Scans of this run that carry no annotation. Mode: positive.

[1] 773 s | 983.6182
983.6069   100%
559.2903   35%
557.2745   34%
558.2781   29%
655.2801   27%
526.2517   26%
360.1725   25%
891.5529   18%
674.2961   18%
965.6063   18%
378.1857   17%
673.2822   16%
981.5847   16%
543.2550   14%

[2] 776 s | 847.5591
779.5677   100%
780.5694   41%
781.5714   16%
844.5962   8%
523.3287   7%
541.2452   7%
497.3142   7%
801.5475   7%
186.1278   7%
661.6143   6%
844.0924   6%
573.2693   6%
779.7915   5%
227.0306   5%

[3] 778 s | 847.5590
779.5632   100%
780.5677   56%
781.5739   20%
405.2058   19%
497.3097   18%
404.1947   14%
541.2487   14%
573.2709   11%
844.0656   10%
801.5535   10%
574.2735   8%
498.3077   7%
523.3155   7%
563.3224   7%

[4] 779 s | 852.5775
573.2715   100%
404.1951   77%
405.2059   44%
541.2493   39%
780.5632   35%
852.5764   34%
781.5697   31%
574.2733   27%
572.2576   26%
406.2103   26%
542.2524   17%
850.5534   17%
390.1836   15%
575.2764   14%

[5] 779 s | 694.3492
653.3207   100%
655.3226   70%
654.3273   45%
656.3237   33%
639.2869   14%
575.3765   10%
638.3002   9%
637.2927   7%
311.2969   6%
691.4960   6%
690.4882   5%
297.0145   5%

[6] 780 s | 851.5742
780.5711   100%
573.2721   87%
779.5645   71%
405.2023   67%
404.1985   61%
851.5667   55%
541.2453   53%
572.2623   35%
574.2756   27%
542.2454   23%
781.5707   23%
406.2108   17%
498.3229   15%
543.2477   13%

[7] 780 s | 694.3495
653.3219   100%
655.3189   50%
654.3237   42%
656.3223   15%
637.2900   9%
691.4584   9%
657.3283   6%
654.4268   6%
690.4649   5%
640.2958   4%
690.5341   4%
465.1582   4%
597.2448   4%
694.3471   4%

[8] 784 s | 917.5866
917.5856   100%
639.2755   61%
608.2571   39%
607.2504   39%
565.2425   32%
579.2584   32%
885.5510   31%
552.2709   25%
351.1049   24%
503.2422   22%
799.5521   20%
858.6196   20%
580.2632   20%
913.1881   20%

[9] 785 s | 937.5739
659.2712   100%
937.5662   82%
627.2467   46%
660.2751   41%
628.2525   12%
661.2796   11%
629.2435   10%
541.2341   9%
539.2248   9%
514.2300   7%
630.2477   7%
554.2078   7%
571.2198   7%
540.2258   7%

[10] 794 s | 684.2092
684.2046   100%
429.0842   76%
359.0288   52%
430.0888   37%
225.0419   35%
285.0050   31%
341.0181   29%
221.0822   27%
207.0320   23%
355.0676   23%
281.0505   22%
299.0626   21%
360.0276   20%
361.0273   20%

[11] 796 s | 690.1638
690.1565   100%
688.2024   43%
687.1910   36%
686.1971   23%
431.0871   22%
268.9955   21%
432.0820   18%
239.0947   17%
342.0190   16%
225.0430   15%
429.0865   15%
430.0853   15%
344.0110   15%
686.4244   14%

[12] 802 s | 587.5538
587.5487   100%
222.1332   9%
487.5335   8%
300.7927   8%
562.7711   8%
585.3778   5%
585.5256   5%

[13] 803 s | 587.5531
587.5508   100%
585.3936   8%
501.3672   6%

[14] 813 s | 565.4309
565.4276   100%
562.4843   12%
282.2815   9%
310.3076   7%
562.4063   7%
475.3928   6%
563.4913   5%
311.3192   5%
309.3206   5%
169.1019   5%
135.1205   5%
381.8156   5%
195.1182   5%
203.1827   4%

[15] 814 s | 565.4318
565.4241   100%
474.3837   7%
119.0837   7%
563.4929   6%
282.2790   6%
169.1020   5%
187.1470   5%
397.2367   5%
237.1601   4%
185.1322   4%
171.1157   3%
562.4866   3%
130.1633   3%
157.0986   3%

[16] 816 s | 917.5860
551.2629   100%
917.5745   90%
552.2691   65%
639.2783   19%
553.2711   16%
830.5656   14%
640.2805   11%
607.2524   11%
579.2566   9%
831.5685   7%
554.2756   6%
913.6824   4%
832.5643   3%
606.2505   3%

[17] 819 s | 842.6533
842.6514   100%
785.5870   65%
297.1002   51%
279.0869   50%
733.4875   34%
281.1034   33%
217.0855   32%
674.4719   32%
306.1814   28%
561.3499   27%
734.4879   27%
280.0919   25%
207.0949   24%
673.4682   24%

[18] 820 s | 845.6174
845.6143   100%
279.0883   23%
297.1008   14%
785.5966   11%
235.0992   10%
842.6431   9%
733.4858   8%
843.6570   7%
786.5903   6%
207.1017   6%
280.0891   6%
673.4688   5%
217.0926   5%
189.0957   5%

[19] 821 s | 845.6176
845.6129   100%
279.0878   22%
733.4887   15%
785.5897   14%
842.6537   13%
673.4620   11%
297.0966   11%
843.6670   9%
786.5850   7%
207.1019   6%
561.3381   6%
734.4892   6%
674.4642   5%
251.0927   5%

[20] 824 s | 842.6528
279.0872   100%
842.6461   80%
297.0966   68%
785.5941   47%
673.4648   32%
728.5134   32%
233.0788   32%
733.4787   32%
207.1000   27%
786.5936   26%
561.3411   26%
280.0865   21%
733.5371   20%
298.1026   20%

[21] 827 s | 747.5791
747.5729   100%
709.3857   20%
711.3683   15%
635.4537   13%
745.5677   12%
523.3252   10%
411.1937   8%
636.4500   8%
710.3764   6%
172.0954   6%
693.3425   5%
744.5469   5%
745.4922   5%
743.6010   5%

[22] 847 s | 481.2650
481.2620   100%
479.2400   15%
394.2336   8%

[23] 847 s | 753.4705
753.4657   100%
711.3799   24%
709.3798   19%
710.3815   12%
262.8890   9%
520.8159   9%
585.2857   9%
750.6082   9%
402.4939   8%
712.3793   8%
582.0448   7%
457.1961   7%
647.5676   6%

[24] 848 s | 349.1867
349.1822   100%
347.1656   17%
347.2451   8%
172.1134   7%
347.2893   6%

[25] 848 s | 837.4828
837.4733   100%
583.2529   23%
356.0842   17%
584.2581   16%
226.9505   14%
184.0767   12%
765.4460   12%
357.0613   12%
834.5789   10%
834.4775   9%
583.1836   9%
766.4425   9%
582.2484   8%
835.2422   7%

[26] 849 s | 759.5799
759.5724   100%
647.4498   30%
536.3242   17%
535.3215   14%
184.0753   13%
648.4564   9%
755.4865   9%
311.2715   8%
718.4611   7%
757.3643   6%
757.5213   6%
621.4432   6%
488.8856   6%
216.9222   5%

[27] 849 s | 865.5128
865.5065   100%
609.2574   17%
583.2498   16%
863.4744   12%
158.9687   12%
535.2314   11%
845.5410   11%
270.9859   10%
430.9179   10%
862.4746   9%
132.1066   8%
137.8410   7%
186.9367   7%
265.9623   6%

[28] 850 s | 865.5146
865.5060   100%
583.2443   19%
863.4822   18%
226.9493   15%
609.2671   11%
584.2529   11%
863.6331   10%
535.2321   9%
270.9836   8%
862.4942   8%
610.2698   8%
139.0905   7%
536.2347   5%
861.4673   5%

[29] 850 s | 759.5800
759.5767   100%
647.4422   24%
648.4452   13%
757.4940   11%
535.3216   9%
226.9518   8%
577.5914   8%
649.4368   7%
266.1457   6%
577.5555   6%
748.2797   6%
756.4783   6%
388.2143   6%
184.0766   5%

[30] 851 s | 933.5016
865.5074   100%
933.4952   70%
866.5094   62%
583.2526   20%
226.9524   20%
867.5032   19%
609.2675   13%
388.8456   10%
584.2636   9%
863.5245   8%
146.9890   8%
283.0226   8%
843.5818   7%
868.5058   7%

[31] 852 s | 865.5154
865.5059   100%
583.2544   17%
609.2682   13%
584.2574   5%
863.4756   4%
270.9842   3%
301.2059   3%
610.2696   2%
585.2584   2%
329.0349   2%
612.2621   2%
226.9515   2%
611.2862   2%
250.1737   2%

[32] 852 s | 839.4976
839.4882   100%
617.5086   36%
837.4763   22%
583.2466   18%
660.5887   14%
313.2717   13%
353.2625   12%
618.5123   11%
226.9523   10%
379.2760   10%
584.2521   10%
184.0739   9%
339.2905   8%
230.9956   7%

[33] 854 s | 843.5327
843.5229   100%
617.5119   71%
618.5145   40%
379.2837   32%
660.5881   19%
184.0702   17%
840.5004   14%
249.0058   13%
584.2395   11%
313.2769   10%
785.6055   10%
353.2653   10%
841.1982   9%
230.9954   9%

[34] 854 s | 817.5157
184.0737   100%
817.5048   42%
539.2943   35%
313.2733   34%
591.4907   25%
339.2806   22%
314.2807   17%
353.2669   17%
815.4894   12%
521.1829   11%
777.4121   10%
618.6714   10%
763.6126   10%
592.5037   9%

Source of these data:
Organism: Cyanobacteria
Acquired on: maXis
Study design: A crude extract library of field-collected marine cyanobacteria from Panama and the Red Sea, profiled by LC-MS/MS for natural product discovery. Each run is a different field collection, with no designed comparison between groups.
Preparation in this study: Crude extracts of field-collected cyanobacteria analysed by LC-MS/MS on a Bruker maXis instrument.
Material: field-collected marine cyanobacteria crude extract
Method: maXis LC-MS/MS
Data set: Marine Cyanobacteria of Panamanian and Red Sea Origin
